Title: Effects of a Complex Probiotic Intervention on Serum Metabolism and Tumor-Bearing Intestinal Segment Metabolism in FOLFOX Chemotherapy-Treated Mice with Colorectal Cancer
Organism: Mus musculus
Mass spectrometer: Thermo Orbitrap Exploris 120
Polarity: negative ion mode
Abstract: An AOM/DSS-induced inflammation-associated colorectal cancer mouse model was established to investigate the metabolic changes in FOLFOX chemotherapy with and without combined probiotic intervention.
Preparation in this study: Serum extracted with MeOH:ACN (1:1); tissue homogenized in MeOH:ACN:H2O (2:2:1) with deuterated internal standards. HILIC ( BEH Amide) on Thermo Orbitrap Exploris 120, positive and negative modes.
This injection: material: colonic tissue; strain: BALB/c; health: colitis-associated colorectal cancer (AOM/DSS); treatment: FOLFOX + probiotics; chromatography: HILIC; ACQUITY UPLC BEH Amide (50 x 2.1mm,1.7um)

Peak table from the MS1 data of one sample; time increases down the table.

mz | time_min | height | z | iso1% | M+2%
446.090 | 2.48 | 2.4e5 | - | - | -
462.063 | 2.48 | 2.3e5 | - | - | -
340.042 | 2.48 | 1.8e5 | - | - | -
567.120 | 2.48 | 1.8e5 | - | - | -
545.130 | 2.48 | 1.6e5 | - | - | -
245.038 | 2.48 | 1.6e5 | - | - | -
465.037 | 2.48 | 1.5e5 | - | - | -
487.235 | 2.49 | 6.2e5 | 1 | 32 | -
436.086 | 2.49 | 6.0e5 | - | - | -
116.035 | 2.49 | 3.3e5 | - | - | -
318.060 | 2.49 | 2.4e5 | - | - | -
534.166 | 2.49 | 1.6e5 | - | - | -
227.201 | 2.49 | 1.5e5 | - | - | -
458.068 | 2.49 | 1.5e5 | - | - | -
204.029 | 2.50 | 1.8e6 | 1 | 13 | -
243.097 | 2.50 | 5.4e5 | - | - | -
377.155 | 2.50 | 4.4e5 | 1 | 28 | -
123.902 | 2.50 | 4.3e5 | - | - | -
333.121 | 2.50 | 4.2e5 | - | - | -
251.073 | 2.50 | 3.4e5 | - | - | -
267.025 | 2.50 | 2.9e5 | - | - | -
172.061 | 2.50 | 2.3e5 | - | - | -
240.035 | 2.50 | 2.3e5 | - | - | -
256.093 | 2.50 | 2.1e5 | - | - | -
199.037 | 2.50 | 1.9e5 | - | - | -
240.046 | 2.50 | 1.9e5 | - | - | -
227.067 | 2.50 | 1.9e5 | - | - | -
216.087 | 2.50 | 1.8e5 | - | - | -
357.213 | 2.50 | 1.6e5 | - | - | -
261.054 | 2.50 | 1.6e5 | - | - | -
302.096 | 2.50 | 1.5e5 | - | - | -
203.045 | 2.51 | 1.5e6 | 1 | 11 | -
283.163 | 2.51 | 1.2e6 | - | - | -
293.175 | 2.51 | 1.1e6 | 1 | 17 | -
272.061 | 2.51 | 1.1e6 | - | - | -
299.137 | 2.51 | 8.4e5 | - | - | -
292.129 | 2.51 | 8.0e5 | - | - | -
228.063 | 2.51 | 8.0e5 | - | - | -
195.044 | 2.51 | 7.6e5 | - | - | -
343.171 | 2.51 | 7.0e5 | 1 | 22 | -
